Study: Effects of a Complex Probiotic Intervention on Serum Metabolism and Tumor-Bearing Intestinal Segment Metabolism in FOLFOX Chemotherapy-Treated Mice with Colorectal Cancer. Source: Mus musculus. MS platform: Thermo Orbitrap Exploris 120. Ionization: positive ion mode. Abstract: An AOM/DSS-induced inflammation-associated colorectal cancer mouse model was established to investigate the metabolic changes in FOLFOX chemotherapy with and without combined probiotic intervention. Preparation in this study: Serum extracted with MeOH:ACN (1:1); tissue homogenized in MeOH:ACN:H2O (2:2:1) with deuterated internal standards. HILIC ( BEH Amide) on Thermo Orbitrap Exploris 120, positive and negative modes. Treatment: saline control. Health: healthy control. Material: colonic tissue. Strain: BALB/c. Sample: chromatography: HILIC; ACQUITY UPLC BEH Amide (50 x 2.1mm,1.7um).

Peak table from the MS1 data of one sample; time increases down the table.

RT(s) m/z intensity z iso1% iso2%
90 187.069 3.9e5 - - -
90 395.241 2.5e5 - - -
91 470.325 2.8e5 - - -
91 164.057 8.5e5 - - -
91 446.326 8.3e5 1 30 -
92 160.133 9.7e5 - - -
92 327.337 2.9e5 - - -
93 265.154 2.5e6 1 15 -
93 468.345 8.7e5 1 25 -
93 271.092 8.3e5 - - -
93 126.066 4.0e5 - - -
93 414.358 2.6e6 1 26 5
93 171.028 2.1e6 - - -
93 90.066 7.4e5 - - -
93 123.988 3.9e5 - - -
93 113.046 3.6e5 - - -
93 217.911 2.9e5 - - -
93 97.040 2.5e5 - - -
93 400.297 2.5e5 - - -
94 141.999 3.8e6 - - -
94 412.342 1.1e6 1 26 -
94 216.098 8.7e5 - - -
94 201.937 6.2e5 - - -
94 185.963 5.2e5 - - -
94 143.995 3.6e5 - - -
94 90.055 3.5e5 - - -
94 327.107 3.0e5 - - -
94 311.132 2.5e5 - - -
95 263.142 2.2e6 1 12 -
95 422.326 1.3e6 1 29 -
95 336.101 1.1e6 1 18 -
95 478.329 9.6e5 1 28 -
95 235.111 7.1e5 - - -
95 196.083 2.7e5 - - -
95 97.076 5.4e5 - - -
95 318.181 5.0e5 1 18 -
95 245.034 3.1e5 - - -
96 225.090 1.4e6 - - -
96 182.048 8.6e5 - - -
96 835.665 8.2e5 1 44 25
96 807.636 7.9e5 1 53 -
96 163.050 7.2e5 - - -
96 244.190 4.0e5 - - -
96 229.060 3.6e5 - - -
96 350.086 3.5e5 - - -
96 186.112 3.3e5 - - -
96 113.071 3.0e5 - - -
96 219.076 2.8e5 - - -
97 312.130 1.8e6 1 12 -
97 136.062 1.5e6 - - -
97 180.088 5.1e5 - - -
97 126.102 2.4e5 - - -
97 452.314 1.6e6 1 21 -
97 833.650 1.5e6 1 57 -
97 849.624 1.1e6 1 51 -
97 590.454 1.0e6 1 38 10
97 384.311 6.8e5 1 24 -
97 90.186 6.2e5 - - -
97 831.634 5.7e5 1 52 -
97 847.609 4.1e5 1 58 -
97 90.297 3.0e5 - - -
97 168.025 2.9e5 - - -
97 805.621 2.3e5 - - -
98 394.295 1.5e6 1 24 -
98 799.669 5.5e5 1 58 -
98 286.089 5.2e5 - - -
98 99.055 4.5e5 - - -
98 227.114 4.1e5 - - -
98 464.387 4.0e5 1 28 -
98 72.081 3.7e5 - - -
98 107.967 3.3e5 - - -
98 431.275 3.3e5 - - -
98 154.097 2.3e5 - - -
99 785.653 3.5e6 1 51 19
99 396.311 2.1e6 1 26 -
99 78.175 6.3e5 - - -
99 118.032 6.1e5 - - -
99 335.127 5.0e5 - - -
99 380.185 3.9e5 - - -
99 707.597 3.3e5 - - -
99 128.082 2.8e5 - - -
99 797.654 2.7e5 1 61 -
99 783.637 2.1e6 1 54 -
99 108.055 1.4e6 - - -
99 336.070 7.0e5 - - -
99 124.024 6.5e5 - - -
99 293.059 5.3e5 - - -
99 199.999 5.1e5 - - -
99 781.622 5.1e5 1 55 -
99 184.003 4.7e5 - - -
99 302.063 4.7e5 - - -
99 381.311 4.0e5 - - -
99 588.439 3.7e5 1 32 -
99 281.098 3.5e5 - - -
99 576.438 2.8e5 - - -
99 382.295 2.7e5 - - -
99 771.638 2.3e5 - - -
100 166.072 3.0e6 1 6 -
100 140.002 2.6e6 - - -
100 392.279 8.6e5 1 27 -
100 78.287 8.4e5 - - -
100 183.061 8.4e5 - - -
100 259.103 7.7e5 - - -
100 77.951 6.8e5 - - -
100 543.318 4.6e5 - - -
100 320.096 4.4e5 - - -
100 779.605 3.9e5 1 57 -
100 329.182 2.5e5 - - -
100 226.089 2.4e5 - - -
101 562.423 2.4e6 1 38 10
101 167.048 7.8e5 - - -
101 795.578 3.1e5 1 64 -
101 751.573 8.5e5 1 52 -
101 205.061 7.9e5 - - -
101 767.546 6.4e5 1 74 -
101 558.332 6.3e5 - - -
101 158.012 6.3e5 - - -
101 546.332 6.1e5 - - -
101 570.389 5.6e5 1 33 -
101 416.300 5.3e5 - - -
101 165.066 5.2e5 - - -
101 233.059 5.0e5 - - -
101 743.607 4.8e5 1 46 -
101 436.355 4.8e5 - - -
101 586.363 4.1e5 - - -
101 418.317 3.8e5 - - -
101 556.374 3.6e5 - - -
101 336.138 3.4e5 - - -
101 279.155 3.0e5 - - -
101 755.606 2.6e5 - - -
101 182.032 2.5e5 - - -
102 723.541 1.8e6 1 46 -
102 379.295 1.7e6 1 30 -
102 329.149 1.4e6 1 27 -
102 546.391 1.4e6 1 43 -
102 536.407 1.3e6 - - -
102 115.086 1.1e6 - - -
102 81.066 8.0e5 - - -
102 590.320 5.8e5 - - -
102 104.992 5.7e5 - - -
102 560.406 5.1e5 1 48 -
102 598.388 3.7e5 - - -
102 130.159 3.6e5 - - -
102 356.279 3.6e5 - - -
102 99.092 3.6e5 - - -
102 120.102 2.8e5 - - -
102 70.065 2.7e5 - - -
103 544.316 3.8e6 1 29 -
103 741.530 3.5e6 1 41 15
103 264.107 2.1e6 1 12 -
103 739.514 1.3e6 1 46 -
103 542.358 1.0e6 1 31 -
103 368.279 1.0e6 1 22 -
103 358.295 9.9e5 1 24 -
103 715.575 8.4e5 1 43 -
103 912.632 5.2e5 1 71 -
103 532.316 5.2e5 - - -
103 337.237 5.1e5 - - -
103 152.056 4.4e5 - - -
103 81.178 3.2e5 - - -
103 600.402 2.9e5 - - -
103 181.028 3.1e6 - - -
103 514.328 1.3e6 - - -
103 717.589 1.2e6 1 33 -
103 142.035 7.9e5 - - -
103 566.323 6.0e5 - - -
103 166.051 5.8e5 - - -
103 606.293 5.4e5 1 44 -
103 582.293 4.9e5 1 43 -
103 687.541 3.7e5 - - -
103 552.342 3.2e5 - - -
103 1025.729 2.8e5 - - -
103 98.975 2.8e5 - - -
103 206.077 2.6e5 - - -
103 111.091 2.5e5 - - -
103 102.091 2.4e5 - - -
104 532.376 3.5e6 1 31 -
104 570.354 3.2e6 1 36 -
104 78.287 2.9e6 - - -
104 77.951 2.9e6 - - -
104 518.360 2.2e6 1 34 -
104 78.063 1.1e6 - - -
104 530.300 7.9e5 - - -
104 78.398 6.0e5 - - -
105 530.359 3.4e6 1 35 -
105 184.073 1.3e6 - - -
105 999.712 1.1e6 1 59 -
105 148.042 9.9e5 - - -
105 1166.880 9.1e5 - - -
105 997.696 8.9e5 1 54 -
105 1182.909 7.7e5 1 79 -
105 886.616 6.4e5 1 52 -
105 154.167 6.4e5 - - -
105 1168.894 6.2e5 - - -
105 512.308 5.0e5 - - -
105 510.295 4.4e5 - - -
105 118.086 4.2e5 - - -
105 344.279 2.7e6 1 23 -
105 87.044 1.8e6 - - -
105 516.342 1.0e6 1 37 -
